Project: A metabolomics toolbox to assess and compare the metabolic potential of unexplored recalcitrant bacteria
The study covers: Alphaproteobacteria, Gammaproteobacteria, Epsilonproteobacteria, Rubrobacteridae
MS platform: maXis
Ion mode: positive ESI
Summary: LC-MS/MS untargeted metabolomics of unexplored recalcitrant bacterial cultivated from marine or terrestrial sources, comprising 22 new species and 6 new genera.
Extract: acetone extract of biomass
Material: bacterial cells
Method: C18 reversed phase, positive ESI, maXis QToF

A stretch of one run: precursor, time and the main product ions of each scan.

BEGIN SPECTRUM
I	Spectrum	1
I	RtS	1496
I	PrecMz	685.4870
Peak m/z	int
685.4865	1000
309.2797	35
END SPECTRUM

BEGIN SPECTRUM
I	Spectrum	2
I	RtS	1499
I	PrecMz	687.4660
Peak m/z	int
687.4648	1000
685.4856	654
309.2780	274
307.2635	182
310.2808	46
255.2321	46
308.2669	33
95.0854	25
685.5842	24
81.0694	24
END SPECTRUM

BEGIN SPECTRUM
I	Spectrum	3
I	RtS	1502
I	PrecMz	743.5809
Peak m/z	int
743.5793	1000
741.6115	218
137.0688	79
691.9697	40
691.4653	35
END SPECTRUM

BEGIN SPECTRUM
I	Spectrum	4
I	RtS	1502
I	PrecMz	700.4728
Peak m/z	int
700.4707	1000
698.4757	331
137.0685	271
669.4529	83
END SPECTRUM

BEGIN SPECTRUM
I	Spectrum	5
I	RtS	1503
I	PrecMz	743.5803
Peak m/z	int
743.5795	1000
741.6105	114
137.0687	46
691.4678	18
691.9692	13
627.5330	12
END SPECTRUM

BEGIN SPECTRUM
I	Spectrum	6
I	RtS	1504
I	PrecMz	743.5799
Peak m/z	int
743.5801	1000
741.6123	68
137.0688	26
713.4814	8
END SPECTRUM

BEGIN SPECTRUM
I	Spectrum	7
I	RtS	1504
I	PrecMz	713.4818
Peak m/z	int
713.4811	1000
137.0685	36
307.2630	12
601.5158	12
END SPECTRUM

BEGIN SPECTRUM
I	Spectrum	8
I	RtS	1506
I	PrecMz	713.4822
Peak m/z	int
713.4811	1000
309.2797	16
307.2636	14
137.0685	11
310.2816	7
END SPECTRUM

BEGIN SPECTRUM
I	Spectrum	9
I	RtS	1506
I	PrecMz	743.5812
Peak m/z	int
743.5804	1000
741.6124	81
713.4825	30
137.0690	17
713.9832	8
627.5325	7
707.9980	6
END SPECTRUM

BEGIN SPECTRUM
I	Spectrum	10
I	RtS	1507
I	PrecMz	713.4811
Peak m/z	int
713.4814	1000
309.2799	24
307.2638	19
137.0692	14
310.2836	9
308.2679	5
END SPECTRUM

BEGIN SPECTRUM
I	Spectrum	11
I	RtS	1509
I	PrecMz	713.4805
Peak m/z	int
713.4814	1000
309.2789	22
307.2639	19
137.0688	8
310.2818	7
END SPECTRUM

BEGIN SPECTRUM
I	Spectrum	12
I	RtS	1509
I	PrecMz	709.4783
Peak m/z	int
707.6288	1000
84.0808	765
709.4784	686
707.4989	564
309.2797	238
130.0863	179
307.2640	172
129.1022	152
411.3583	118
81.0701	50
308.2679	48
69.0700	48
70.0650	46
95.0860	45
412.3625	40
85.0844	38
310.2831	36
67.0545	34
429.3707	34
147.1139	32
83.0856	31
115.0867	31
121.1018	29
97.1011	29
93.0704	29
79.0541	25
393.3482	24
255.2323	22
END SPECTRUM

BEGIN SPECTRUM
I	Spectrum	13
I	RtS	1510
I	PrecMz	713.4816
Peak m/z	int
713.4818	1000
309.2798	27
307.2649	19
137.0685	9
710.9831	7
310.2841	6
308.2670	6
711.4966	5
END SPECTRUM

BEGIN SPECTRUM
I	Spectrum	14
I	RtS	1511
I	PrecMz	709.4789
Peak m/z	int
707.6302	1000
84.0807	814
709.4795	808
707.4996	668
130.0866	163
129.1023	157
309.2796	133
411.3585	127
307.2639	111
70.0651	46
85.0843	45
83.0856	41
69.0696	40
412.3633	40
310.2820	40
393.3486	38
147.1123	36
81.0695	29
95.0857	28
115.0871	27
130.1065	25
308.2667	25
429.3683	25
255.2312	23
107.0858	22
67.0541	21
END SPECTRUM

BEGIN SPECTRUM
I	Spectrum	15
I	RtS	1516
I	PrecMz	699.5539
Peak m/z	int
699.5531	1000
137.0687	172
697.5455	47
587.4999	46
696.9737	40
END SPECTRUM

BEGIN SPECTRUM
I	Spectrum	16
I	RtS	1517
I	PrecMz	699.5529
Peak m/z	int
699.5534	1000
137.0685	80
587.5024	22
697.5471	22
END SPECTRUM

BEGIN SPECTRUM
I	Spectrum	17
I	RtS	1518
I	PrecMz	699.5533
Peak m/z	int
699.5527	1000
137.0689	56
587.5015	20
END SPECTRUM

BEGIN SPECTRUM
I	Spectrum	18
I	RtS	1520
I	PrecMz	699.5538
Peak m/z	int
699.5529	1000
137.0690	83
587.5004	22
END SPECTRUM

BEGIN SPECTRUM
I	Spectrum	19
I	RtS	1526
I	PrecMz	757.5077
Peak m/z	int
757.5077	1000
755.6245	47
END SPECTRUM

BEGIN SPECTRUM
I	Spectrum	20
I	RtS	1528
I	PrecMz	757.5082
Peak m/z	int
757.5082	1000
309.2798	25
755.6292	25
307.2640	16
END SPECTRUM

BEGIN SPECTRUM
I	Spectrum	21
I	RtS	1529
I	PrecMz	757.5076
Peak m/z	int
757.5075	1000
309.2791	24
307.2640	17
755.6248	13
END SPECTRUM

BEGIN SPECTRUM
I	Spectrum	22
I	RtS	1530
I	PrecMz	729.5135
Peak m/z	int
729.5118	1000
727.5975	239
84.0810	80
727.4604	54
END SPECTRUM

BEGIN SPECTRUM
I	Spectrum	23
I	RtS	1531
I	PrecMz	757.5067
Peak m/z	int
757.5080	1000
309.2794	20
307.2650	16
755.6262	14
END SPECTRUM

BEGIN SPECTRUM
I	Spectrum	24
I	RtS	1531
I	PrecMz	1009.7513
Peak m/z	int
1009.7531	1000
END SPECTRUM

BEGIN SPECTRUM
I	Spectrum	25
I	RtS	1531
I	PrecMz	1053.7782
Peak m/z	int
1053.7784	1000
771.5240	35
END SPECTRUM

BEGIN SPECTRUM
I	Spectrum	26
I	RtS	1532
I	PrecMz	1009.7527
Peak m/z	int
1009.7516	1000
727.4960	26
END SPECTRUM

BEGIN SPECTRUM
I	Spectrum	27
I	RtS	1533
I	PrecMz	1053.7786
Peak m/z	int
1053.7765	1000
771.5200	42
END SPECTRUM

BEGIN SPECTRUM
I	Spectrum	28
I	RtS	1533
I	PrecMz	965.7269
Peak m/z	int
965.7267	1000
END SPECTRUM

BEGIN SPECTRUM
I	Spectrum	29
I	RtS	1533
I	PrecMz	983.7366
Peak m/z	int
983.7358	1000
END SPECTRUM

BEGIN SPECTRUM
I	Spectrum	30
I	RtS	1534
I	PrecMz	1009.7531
Peak m/z	int
1009.7515	1000
727.4952	20
728.5023	13
799.5176	13
END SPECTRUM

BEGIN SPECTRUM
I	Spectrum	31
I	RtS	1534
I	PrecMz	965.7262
Peak m/z	int
965.7267	1000
END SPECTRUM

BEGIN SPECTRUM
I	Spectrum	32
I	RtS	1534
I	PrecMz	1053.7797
Peak m/z	int
1053.7776	1000
771.5240	43
END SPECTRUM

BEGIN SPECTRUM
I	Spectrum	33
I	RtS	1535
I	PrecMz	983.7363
Peak m/z	int
983.7366	1000
END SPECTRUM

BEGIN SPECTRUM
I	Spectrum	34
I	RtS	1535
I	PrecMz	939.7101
Peak m/z	int
939.7108	1000
END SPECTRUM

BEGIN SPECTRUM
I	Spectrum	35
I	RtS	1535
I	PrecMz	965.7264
Peak m/z	int
965.7271	1000
683.4712	9
END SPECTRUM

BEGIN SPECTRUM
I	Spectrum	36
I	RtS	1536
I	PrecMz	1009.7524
Peak m/z	int
1009.7534	1000
727.4957	14
END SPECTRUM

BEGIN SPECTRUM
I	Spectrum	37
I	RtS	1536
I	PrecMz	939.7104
Peak m/z	int
939.7108	1000
END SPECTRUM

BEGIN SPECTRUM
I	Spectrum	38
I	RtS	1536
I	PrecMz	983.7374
Peak m/z	int
983.7370	1000
981.7023	51
END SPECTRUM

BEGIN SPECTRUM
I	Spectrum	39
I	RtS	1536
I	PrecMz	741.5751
Peak m/z	int
741.5765	1000
137.0692	106
627.5345	29
END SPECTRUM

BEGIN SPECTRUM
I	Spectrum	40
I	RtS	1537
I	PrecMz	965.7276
Peak m/z	int
965.7257	1000
683.4705	13
755.4913	9
END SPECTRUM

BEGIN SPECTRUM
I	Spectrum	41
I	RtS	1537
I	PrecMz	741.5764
Peak m/z	int
741.5743	1000
137.0686	54
459.3193	28
627.5330	17
724.5515	15
END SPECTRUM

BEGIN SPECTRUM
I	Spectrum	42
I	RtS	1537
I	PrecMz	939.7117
Peak m/z	int
939.7096	1000
END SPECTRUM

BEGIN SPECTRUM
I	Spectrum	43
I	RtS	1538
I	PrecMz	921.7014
Peak m/z	int
921.6992	1000
END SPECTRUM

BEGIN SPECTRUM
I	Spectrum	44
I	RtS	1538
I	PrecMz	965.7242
Peak m/z	int
965.7250	1000
755.4881	7
683.4652	6
END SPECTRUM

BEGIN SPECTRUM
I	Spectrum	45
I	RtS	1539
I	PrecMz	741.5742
Peak m/z	int
741.5741	1000
459.3191	33
137.0684	22
END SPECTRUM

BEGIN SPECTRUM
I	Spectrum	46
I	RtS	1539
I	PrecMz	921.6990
Peak m/z	int
921.6990	1000
END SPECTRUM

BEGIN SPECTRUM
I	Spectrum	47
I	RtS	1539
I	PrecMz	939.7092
Peak m/z	int
939.7100	1000
937.6723	27
END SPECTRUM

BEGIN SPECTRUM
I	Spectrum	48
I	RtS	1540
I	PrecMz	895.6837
Peak m/z	int
895.6840	1000
END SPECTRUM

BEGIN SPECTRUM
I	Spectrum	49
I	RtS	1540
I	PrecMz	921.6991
Peak m/z	int
921.6991	1000
END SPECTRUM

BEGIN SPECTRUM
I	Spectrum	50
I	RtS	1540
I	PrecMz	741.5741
Peak m/z	int
741.5750	1000
459.3186	23
137.0684	17
724.5474	10
151.0477	9
725.5535	9
123.0531	9
END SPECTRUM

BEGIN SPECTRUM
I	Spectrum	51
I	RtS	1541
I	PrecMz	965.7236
Peak m/z	int
965.7258	1000
683.4703	12
755.4927	9
END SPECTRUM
